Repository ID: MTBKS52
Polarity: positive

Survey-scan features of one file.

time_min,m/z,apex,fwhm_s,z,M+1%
9.13,433.210,1.1e2,8,-,-
9.14,387.152,1.3e3,9,-,-
9.14,404.183,2.0e2,7,1,32
9.14,474.216,1.4e2,8,-,-
9.14,795.267,1.2e2,8,-,-
9.14,790.310,1.1e2,8,1,54
9.15,409.137,2.8e2,10,-,-
9.15,121.068,1.1e2,9,-,-
9.15,267.113,1.0e2,7,1,21
9.44,158.959,1.0e2,3,-,-
9.55,158.962,9.6e1,25,-,-
9.86,158.960,8.4e1,9,-,-
10.06,158.962,8.9e1,60,-,-
10.13,337.224,1.1e2,5,-,-
10.22,337.219,1.7e2,11,-,-
10.22,346.279,8.3e1,6,1,27
10.23,360.292,8.3e1,14,-,-
10.25,694.339,2.0e2,5,-,-
10.25,700.303,1.2e2,4,-,-
10.32,404.313,1.4e2,13,-,-
10.33,381.239,1.8e2,12,-,-
10.35,390.298,1.2e2,9,-,-
10.38,353.248,4.6e2,12,1,24
10.38,699.297,4.4e2,11,1,37
10.38,694.341,2.4e2,4,1,38
10.38,497.275,2.0e2,11,1,33
10.38,659.309,1.8e2,11,-,-
10.38,730.225,1.4e2,12,1,59
10.38,335.238,1.1e2,8,1,26
10.38,367.126,1.0e2,10,-,-
10.38,677.325,7.4e1,8,-,-
10.38,261.212,9.0e1,10,-,-
10.43,520.251,1.9e2,5,-,-
10.49,476.245,3.1e2,11,1,33
10.53,354.252,9.6e1,9,-,-
10.54,695.340,7.7e1,5,-,-
10.54,518.284,1.2e3,12,1,33
10.64,261.211,8.0e1,11,-,-
10.65,699.298,3.9e2,13,1,34
10.65,353.249,3.8e2,12,-,-
10.65,730.225,1.1e2,13,1,69
10.65,354.257,9.0e1,4,1,24
10.65,694.345,2.3e2,12,-,-
10.74,476.246,2.6e2,10,-,-
10.78,518.286,6.3e2,12,1,32
10.91,278.207,1.3e2,5,-,-
11.01,278.210,1.2e2,4,-,-
11.02,277.202,5.5e2,11,-,-
11.11,333.223,3.7e2,4,-,-
11.16,334.230,1.1e2,11,-,-
11.17,505.220,1.2e2,11,1,37
11.18,527.203,9.9e1,12,1,32
11.18,487.212,9.0e1,7,-,-
11.19,333.225,4.8e2,12,1,24
11.20,522.307,2.0e2,5,-,-
11.20,542.283,1.1e2,10,1,34
11.27,478.257,9.8e2,12,1,30
11.28,337.257,1.1e2,6,1,22
11.31,520.295,2.7e3,11,1,35
11.31,452.212,7.9e1,11,-,-
11.32,353.249,2.1e2,10,1,26
11.32,580.247,7.8e1,3,-,-
11.35,579.239,2.7e2,11,-,-
11.35,635.155,8.3e1,12,-,-
11.40,497.274,8.2e1,7,-,-
11.41,537.265,1.8e2,10,-,-
11.42,478.257,1.0e3,11,1,28
11.42,522.246,4.1e2,6,1,30
11.48,542.278,7.6e1,10,-,-
11.53,522.300,1.6e2,7,-,-
11.53,487.214,1.3e2,13,-,-
11.53,333.224,1.0e2,6,-,-
11.56,335.241,3.3e2,13,1,28
11.56,537.264,2.9e2,8,1,38
11.57,520.297,1.9e3,11,1,32
11.64,579.244,1.0e2,4,-,-
11.65,353.249,2.8e2,10,1,27
11.72,279.220,2.5e2,10,1,23
11.72,597.259,9.1e1,12,-,-
11.74,337.255,1.6e2,12,1,21
11.82,522.242,1.0e2,10,-,-
11.94,335.241,1.6e2,16,1,28
11.95,433.207,8.4e1,14,1,23
12.08,454.262,3.8e2,10,1,28
12.14,496.301,1.2e3,9,1,29
12.16,455.269,9.1e1,5,-,-
12.17,277.168,8.4e1,4,-,-
12.20,522.316,5.9e2,9,1,29
12.21,497.304,3.1e2,9,-,-
12.49,522.317,3.5e2,9,1,33
12.55,523.315,1.1e2,4,-,-
12.96,509.251,7.6e1,12,-,-
13.22,337.255,3.2e2,14,1,26
13.22,457.203,8.1e1,15,-,-
13.25,417.214,1.5e2,14,-,-
13.26,435.223,9.5e1,11,-,-
13.58,312.246,2.3e2,16,1,19
13.58,270.084,1.0e2,15,-,-
13.58,290.600,7.9e1,9,-,-
13.59,505.217,3.2e2,18,-,-
13.59,483.238,1.5e2,18,1,33
13.59,541.141,7.8e1,5,-,-
13.60,539.151,2.0e2,17,-,-
13.61,447.220,2.8e2,17,1,31
13.61,311.239,9.5e2,18,-,-
13.61,965.447,1.7e2,11,1,54
13.61,506.223,8.5e1,12,-,-
13.63,541.147,8.7e1,7,-,-
13.65,302.964,8.5e1,16,-,-
13.73,336.306,8.5e1,8,-,-
13.74,336.311,9.7e1,7,-,-
14.13,352.304,1.3e2,6,1,27
14.15,279.217,5.7e2,4,-,-
14.15,280.226,1.4e2,6,1,15
14.16,337.133,9.9e1,6,-,-
14.32,139.990,8.6e1,54,-,-
14.45,539.146,8.7e1,3,-,-
14.56,270.084,7.7e1,16,-,-
14.58,139.991,9.1e1,4,-,-
14.62,256.254,3.0e2,5,1,18
14.65,539.155,1.2e2,5,-,-
14.65,311.243,1.2e2,25,-,-
14.66,637.254,6.8e2,4,1,42
14.66,659.235,1.7e2,3,1,45
14.66,654.286,1.1e2,5,1,47
14.67,505.217,1.9e2,19,1,38
14.68,447.221,3.4e2,26,-,-
14.68,465.230,3.4e2,27,1,29
14.71,270.087,7.8e1,6,-,-
14.72,448.224,9.5e1,22,-,-
14.75,539.153,1.2e2,5,-,-
14.87,282.266,1.9e2,4,-,-
14.87,282.269,1.8e2,7,-,-
14.88,243.878,8.0e1,4,-,-
14.93,143.961,9.3e1,21,-,-
14.96,354.318,9.0e1,7,-,-
14.98,313.258,3.2e2,40,-,-
14.99,339.145,8.7e1,4,-,-
15.00,140.993,7.8e1,4,-,-
15.01,376.296,1.1e2,4,-,-
15.02,141.982,8.4e1,2,-,-
15.06,243.877,8.7e1,30,-,-
15.09,113.018,9.4e1,43,-,-
15.09,541.168,1.5e2,21,-,-
15.09,308.281,1.1e2,5,1,29
15.10,111.524,1.5e2,47,-,-
15.13,508.237,1.1e2,25,-,-
15.15,141.982,1.2e2,16,-,-
15.15,112.018,4.4e2,52,-,-
15.15,507.233,4.3e2,30,-,-
15.17,111.018,8.1e2,58,-,-
15.17,140.996,9.5e1,23,-,-
15.19,100.512,2.3e2,48,-,-
15.20,112.520,1.0e2,40,-,-
15.22,143.962,1.2e2,46,-,-
15.23,184.983,1.3e2,48,-,-
15.28,139.989,2.1e2,53,-,-
15.31,593.229,5.6e2,4,1,40
15.31,559.090,1.5e2,4,-,-
15.33,141.984,9.7e1,6,-,-
15.39,141.982,1.1e2,13,-,-
15.40,140.995,8.4e1,8,-,-
15.42,550.497,7.6e1,18,-,-
15.47,141.985,8.1e1,19,-,-
15.47,552.507,7.8e1,17,-,-
15.49,140.993,7.7e1,10,-,-
15.64,184.983,8.8e1,5,-,-
15.66,566.520,8.4e1,17,-,-
15.68,592.531,8.4e1,6,1,44
15.70,562.489,7.5e1,59,-,-
15.73,538.489,8.0e1,9,-,-
15.73,622.583,7.6e1,4,-,-
15.78,590.519,7.9e1,29,-,-
15.79,395.197,1.7e2,5,1,33
15.80,592.535,9.5e1,34,-,-
15.81,580.528,8.8e1,5,-,-
15.83,564.508,9.0e1,26,-,-
15.84,538.497,8.1e1,6,-,-
15.85,550.492,9.5e1,11,-,-
15.86,620.556,7.5e1,16,1,57
15.86,620.564,8.0e1,10,-,-
15.88,552.506,8.9e1,36,-,-
15.88,576.505,8.1e1,20,-,-
15.88,538.492,7.8e1,13,-,-
15.91,578.519,1.0e2,56,-,-
15.93,554.521,8.3e1,16,-,-
15.93,441.290,7.4e1,9,1,38
15.94,604.536,8.3e1,21,-,-
15.96,284.279,7.9e2,4,-,-
15.96,285.286,1.9e2,4,-,-
15.97,632.558,7.4e1,12,-,-
15.99,550.487,8.4e1,5,-,-
16.01,250.168,1.0e2,4,-,-
16.02,310.273,2.1e3,3,-,-
16.02,311.292,1.2e3,3,1,19
16.02,293.270,2.1e2,4,1,23
16.02,367.263,2.0e2,3,1,29
16.02,619.551,9.4e1,9,-,-
16.02,332.281,8.1e1,4,-,-
16.04,564.504,7.9e1,9,1,54
